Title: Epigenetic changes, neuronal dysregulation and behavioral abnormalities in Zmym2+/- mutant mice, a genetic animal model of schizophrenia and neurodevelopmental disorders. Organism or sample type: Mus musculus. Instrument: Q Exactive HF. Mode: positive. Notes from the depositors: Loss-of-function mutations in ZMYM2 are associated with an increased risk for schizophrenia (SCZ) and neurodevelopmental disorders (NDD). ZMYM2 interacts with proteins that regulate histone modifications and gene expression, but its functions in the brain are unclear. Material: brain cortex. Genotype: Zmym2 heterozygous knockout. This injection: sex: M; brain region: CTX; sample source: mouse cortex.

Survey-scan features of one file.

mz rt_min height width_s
718.538 6.85 2.6e5 5
78.503 6.86 6.2e5 4
78.503 6.86 8.3e5 4
127.125 6.86 5.6e5 2
167.090 6.87 3.1e6 3
103.054 6.87 3.7e5 3
735.603 6.87 3.7e5 2
78.614 6.87 3.4e5 4
745.559 6.87 3.3e5 4
167.090 6.87 3.0e6 2
100.076 6.87 1.3e6 4
692.558 6.87 8.8e5 3
754.534 6.87 4.2e5 5
759.069 6.87 3.1e5 2
116.107 6.88 1.1e6 3
123.056 6.88 2.8e5 11
692.522 6.88 2.5e5 4
175.140 6.89 2.9e6 2
125.091 6.89 8.0e5 3
100.076 6.89 1.5e6 1
678.506 6.89 9.0e5 3
728.520 6.89 8.2e5 4
769.558 6.89 5.3e5 4
757.052 6.89 3.6e5 4
742.535 6.89 3.3e5 3
783.571 6.90 1.4e6 11
198.185 6.90 1.3e6 8
90.091 6.90 5.6e5 6
146.165 6.91 5.5e5 2
83.060 6.91 2.9e5 4
72.081 6.91 2.9e5 15
88.076 6.91 2.6e5 5
182.081 6.91 2.1e6 1
175.140 6.91 1.7e6 3
114.066 6.91 1.1e6 2
74.096 6.91 4.6e5 2
167.090 6.92 1.2e6 2
97.076 6.92 3.3e5 4
111.092 6.92 2.5e5 24
165.055 6.92 7.4e5 1
165.114 6.92 4.1e5 7
87.055 6.92 3.0e5 3
782.567 6.93 2.9e6 11
198.185 6.93 1.3e6 2
182.985 6.93 2.6e5 15
372.310 6.93 1.6e6 3
146.165 6.93 1.1e6 2
74.096 6.93 7.2e5 1
90.091 6.93 4.4e5 4
100.076 6.94 1.7e6 2
198.185 6.95 1.3e6 7
183.085 6.95 8.9e5 4
74.096 6.95 7.6e5 1
158.027 6.95 3.0e5 10
136.076 6.96 7.8e5 3
406.132 6.96 3.4e5 4
116.107 6.96 1.8e6 6
165.055 6.96 1.3e6 3
226.045 6.96 4.4e5 4
83.060 6.96 3.8e5 5
288.290 6.97 8.6e5 35
165.114 6.97 3.6e5 1
196.170 6.97 7.7e5 7
87.055 6.97 3.8e5 3
114.066 6.97 1.3e6 4
144.982 6.98 5.5e5 9
165.114 6.99 3.3e5 2
148.060 7.00 3.4e5 2
74.096 7.00 1.9e6 4
100.076 7.00 1.5e6 1
90.091 7.00 3.7e5 2
165.114 7.01 3.0e5 19
125.071 7.01 2.6e5 10
365.277 7.02 4.8e5 4
148.060 7.02 7.0e5 2
343.295 7.02 3.7e5 4
230.140 7.03 3.2e5 18
327.080 7.04 5.8e5 6
74.096 7.04 2.7e6 2
305.098 7.04 2.2e6 6
83.060 7.04 3.4e5 2
146.165 7.05 1.4e6 9
148.060 7.05 8.9e5 2
158.154 7.05 7.8e5 4
144.982 7.05 5.1e5 7
349.062 7.05 2.8e5 6
196.170 7.05 7.4e5 2
316.321 7.06 2.9e5 35
114.066 7.06 1.4e6 3
137.046 7.06 6.9e5 1
126.022 7.06 6.6e5 2
90.091 7.06 3.2e5 3
118.086 7.07 3.0e5 15
132.102 7.07 1.8e6 1
196.170 7.07 7.5e5 3
211.069 7.08 6.7e5 2
189.087 7.09 1.8e6 2
86.096 7.09 1.6e6 1
295.166 7.09 2.9e5 29
130.050 7.09 3.7e5 3
172.061 7.09 3.1e5 5
189.087 7.11 1.9e6 1
114.067 7.11 1.1e6 3
211.069 7.11 1.0e6 2
130.050 7.11 3.9e5 1
90.091 7.12 1.2e6 2
189.087 7.12 1.7e6 2
211.069 7.12 9.0e5 2
133.105 7.12 1.2e6 1
176.066 7.12 5.9e5 3
150.058 7.14 1.2e6 1
87.055 7.15 4.4e5 15
102.128 7.15 3.7e5 6
133.032 7.15 3.4e5 1
144.982 7.16 4.5e5 2
133.032 7.16 9.3e5 1
86.097 7.17 1.7e6 2
146.165 7.17 1.3e6 4
132.077 7.18 4.0e5 1
114.067 7.18 1.4e6 3
198.186 7.18 1.3e6 2
137.046 7.18 8.8e5 1
126.022 7.18 6.6e5 2
194.022 7.18 5.3e5 2
186.124 7.18 4.8e5 20
159.028 7.18 4.5e5 2
123.056 7.18 3.4e5 25
118.087 7.18 3.1e5 3
291.070 7.18 2.8e5 2
100.076 7.19 1.6e6 2
133.032 7.19 1.7e6 2
196.170 7.19 7.5e5 5
152.054 7.19 5.0e5 5
757.621 7.19 2.8e5 5
759.637 7.19 5.3e5 5
100.076 7.20 1.5e6 1
194.022 7.20 5.0e5 3
104.053 7.20 6.6e5 2
151.062 7.20 6.1e5 5
116.107 7.21 3.7e5 13
196.170 7.22 7.1e5 2
81.288 7.22 3.0e5 1
104.053 7.23 4.9e5 2
86.096 7.23 2.7e6 1
198.185 7.23 1.2e6 1
114.066 7.23 8.6e5 2
196.170 7.24 7.0e5 1
81.288 7.26 1.2e6 2
198.185 7.26 1.2e6 2
184.073 7.26 1.1e6 1
133.105 7.26 6.2e5 4
754.088 7.26 3.9e5 4
769.561 7.26 3.5e5 4
81.399 7.26 5.5e5 4
81.064 7.26 3.4e5 4
81.400 7.26 3.2e5 4
182.899 7.26 3.2e5 4
81.289 7.26 1.2e6 3
81.289 7.26 6.4e5 1
184.074 7.27 9.7e5 3
114.066 7.27 7.3e5 2
751.571 7.28 1.3e6 4
198.185 7.28 1.2e6 3
717.590 7.29 2.7e5 4
124.087 7.31 2.7e6 2
146.165 7.31 8.5e5 2
102.128 7.31 7.4e5 9
114.067 7.32 7.8e5 2
75.100 7.32 4.0e5 1
118.087 7.32 2.8e5 2
124.087 7.33 2.8e6 1
703.574 7.33 2.6e6 5
100.076 7.33 1.5e6 1
725.557 7.33 3.9e5 5
101.071 7.33 1.1e6 5
161.092 7.34 3.5e5 2
170.129 7.35 3.7e5 1
100.076 7.35 1.6e6 2
198.185 7.35 1.2e6 2
146.165 7.35 1.1e6 2
114.066 7.35 8.8e5 5
165.114 7.35 3.2e5 3
124.087 7.36 2.8e6 4
102.128 7.36 1.0e6 3
186.124 7.36 4.8e5 3
161.092 7.36 4.2e5 2
100.076 7.37 1.5e6 2
198.185 7.37 1.1e6 1
226.952 7.37 4.4e5 5
146.093 7.37 3.2e5 1
183.074 7.37 2.7e5 3
146.093 7.38 1.3e6 1
258.108 7.38 3.1e5 4
118.087 7.38 3.1e5 8
122.082 7.38 3.6e5 2
165.114 7.38 3.5e5 2
196.170 7.38 7.4e5 6
148.097 7.38 3.4e5 3
102.128 7.39 1.0e6 2
122.082 7.39 3.5e5 2
90.977 7.40 1.3e6 1
232.116 7.40 4.6e5 1
146.093 7.40 3.0e6 4
158.964 7.41 1.2e6 1
196.170 7.41 6.8e5 3
100.076 7.42 1.5e6 2
232.116 7.42 7.6e5 3
170.129 7.42 4.7e5 4
75.100 7.42 3.6e5 2
104.107 7.43 3.0e5 6
101.071 7.43 7.2e5 1
102.128 7.44 1.2e6 3
756.550 7.45 4.5e5 5
132.102 7.45 3.5e5 3
702.863 7.45 2.8e5 6
294.939 7.45 1.7e6 4
498.901 7.45 8.7e5 5
566.888 7.45 5.2e5 5
362.926 7.46 2.5e6 4
430.913 7.46 1.9e6 4
634.876 7.46 3.5e5 6
124.087 7.47 2.3e6 3
170.129 7.47 4.6e5 4
198.185 7.47 1.1e6 2
214.969 7.47 3.1e5 4
104.107 7.48 5.7e5 8
132.102 7.49 3.4e5 1
100.076 7.49 1.5e6 2
196.170 7.49 6.7e5 4
158.027 7.49 2.7e5 20
124.087 7.50 2.2e6 1
165.114 7.50 3.9e5 3
124.087 7.51 2.2e6 3
100.076 7.51 1.6e6 2
198.185 7.51 1.2e6 3
102.128 7.51 1.6e6 2
101.071 7.51 7.3e5 9
132.102 7.51 3.3e5 1
126.137 7.53 5.8e5 1
75.100 7.53 4.7e5 3
132.102 7.53 3.5e5 2
162.050 7.53 4.0e5 1
165.114 7.53 3.8e5 3
100.076 7.54 1.5e6 1
198.185 7.54 1.2e6 2
196.170 7.54 6.8e5 2
298.025 7.55 4.3e5 3
80.131 7.55 1.7e6 1
72.081 7.55 1.5e6 2
102.128 7.56 1.9e6 2
170.100 7.56 8.3e5 2
162.050 7.57 8.3e5 4
198.185 7.57 1.2e6 2
756.550 7.58 3.4e5 5
72.081 7.58 1.8e6 3
100.076 7.58 1.7e6 4
170.100 7.58 1.1e6 1
170.129 7.58 6.3e5 12
143.154 7.58 3.4e5 21
158.027 7.58 2.8e5 4
306.075 7.58 2.7e5 5
196.170 7.59 7.6e5 2
125.131 7.59 4.7e5 3
102.128 7.59 2.5e6 2
125.131 7.61 3.4e5 3
123.056 7.61 2.7e5 7
104.107 7.61 3.6e5 3
225.135 7.61 3.2e5 15
102.128 7.62 2.5e6 5
114.066 7.62 9.8e5 4
165.114 7.62 5.4e5 7
144.982 7.62 4.2e5 12
83.060 7.62 2.8e5 6
198.185 7.63 1.3e6 4
148.097 7.63 5.0e5 4
100.076 7.64 1.6e6 1
162.076 7.64 3.5e5 4
102.128 7.65 2.1e6 3
137.046 7.65 6.6e5 2
101.071 7.65 6.3e5 3
144.982 7.65 4.1e5 1
124.087 7.65 2.1e6 2
72.081 7.65 3.6e5 2
143.154 7.65 3.0e5 7
118.087 7.66 1.9e6 2
132.102 7.66 4.5e5 9
171.186 7.66 2.5e5 16
106.086 7.66 1.5e6 1
144.982 7.66 4.1e5 4
124.087 7.67 2.0e6 2
126.137 7.67 1.9e6 2
100.076 7.67 1.7e6 6
137.046 7.67 7.6e5 4
100.112 7.67 2.5e5 8
349.054 7.67 1.9e6 5
102.128 7.67 1.9e6 2
300.107 7.67 5.0e5 3
590.322 7.67 4.5e5 4
371.036 7.67 4.1e5 5
124.087 7.68 1.9e6 2
568.340 7.68 1.6e6 5
165.114 7.68 4.5e5 4
114.067 7.69 1.3e6 4
278.125 7.69 5.4e5 3
566.322 7.69 3.8e5 3
88.076 7.70 1.5e6 1
130.050 7.70 1.1e6 1
192.024 7.70 3.9e5 2
178.144 7.71 1.6e6 3
80.050 7.71 2.8e5 3
88.047 7.71 2.1e6 2
149.064 7.71 1.8e6 1
88.076 7.71 1.8e6 1
105.068 7.71 7.4e5 3
84.044 7.72 2.6e6 1
120.066 7.72 1.1e6 2
606.296 7.72 7.6e5 2
772.525 7.72 6.9e5 3
550.387 7.72 4.3e5 3
164.009 7.72 4.2e5 2
179.983 7.72 2.6e6 1
798.541 7.72 8.0e5 3
588.343 7.72 4.7e5 3
666.257 7.73 3.7e5 2
102.055 7.73 2.5e6 2
207.998 7.73 1.7e6 3
88.076 7.73 1.5e6 2
120.066 7.73 1.3e6 2
644.273 7.73 7.2e5 2
387.010 7.73 4.4e5 3
208.884 7.73 1.3e6 1
245.954 7.74 8.5e5 4
174.896 7.74 1.9e6 2
329.915 7.74 5.7e5 4
131.053 7.74 4.1e5 4
371.025 7.74 2.9e5 3
408.981 7.75 2.2e6 3
446.937 7.75 2.2e6 3
484.893 7.75 1.2e6 3
263.944 7.75 7.6e5 2
212.852 7.75 2.4e6 1
195.978 7.75 1.8e6 2
347.905 7.75 6.8e5 3
149.064 7.76 2.1e6 1
124.087 7.76 1.2e6 1
181.962 7.76 8.8e5 1
359.905 7.76 4.4e5 6
652.816 7.76 4.1e5 3
736.777 7.76 2.6e5 2
429.851 7.77 2.9e6 3
102.055 7.77 1.5e6 2
597.774 7.77 1.5e6 3
568.854 7.77 7.0e5 3
397.861 7.77 4.7e5 5
513.813 7.77 2.1e6 3
100.076 7.77 1.4e6 3
681.734 7.77 7.2e5 3
252.046 7.77 7.0e5 7
646.288 7.77 6.8e5 5
765.696 7.77 3.6e5 2
442.796 7.77 3.0e5 7
413.877 7.77 2.5e5 4
120.066 7.78 1.1e6 2
626.692 7.78 8.5e5 4
294.843 7.78 7.9e5 5
628.690 7.78 5.3e5 4
710.654 7.78 5.1e5 4
210.882 7.78 3.7e5 5
462.766 7.78 2.9e5 5
542.732 7.78 2.8e6 5
374.808 7.78 2.7e6 5
712.652 7.78 4.0e5 4
546.728 7.78 2.9e5 4
126.921 7.79 3.4e5 6
517.808 7.79 3.0e5 5
298.811 7.79 3.0e5 6
376.807 7.80 8.9e5 5
149.064 7.80 9.0e5 1
464.736 7.80 4.1e5 5
214.850 7.81 1.0e6 7
564.324 7.81 2.9e5 5
601.769 7.81 2.8e5 5
548.698 7.81 2.7e5 5
124.087 7.81 1.3e6 3
349.884 7.81 8.2e5 5
382.772 7.81 2.8e5 6
274.873 7.81 1.2e6 9
380.774 7.81 8.5e5 5
265.923 7.81 7.6e5 4
183.960 7.81 6.1e5 4
433.846 7.81 3.4e5 5
296.813 7.82 9.0e5 6
176.894 7.82 5.5e5 9
358.834 7.82 3.3e5 8
106.050 7.82 2.1e6 4
190.912 7.82 4.9e5 11
276.871 7.82 2.8e5 8
124.087 7.83 1.5e6 1
87.044 7.84 1.5e6 3
644.273 7.85 3.8e5 4
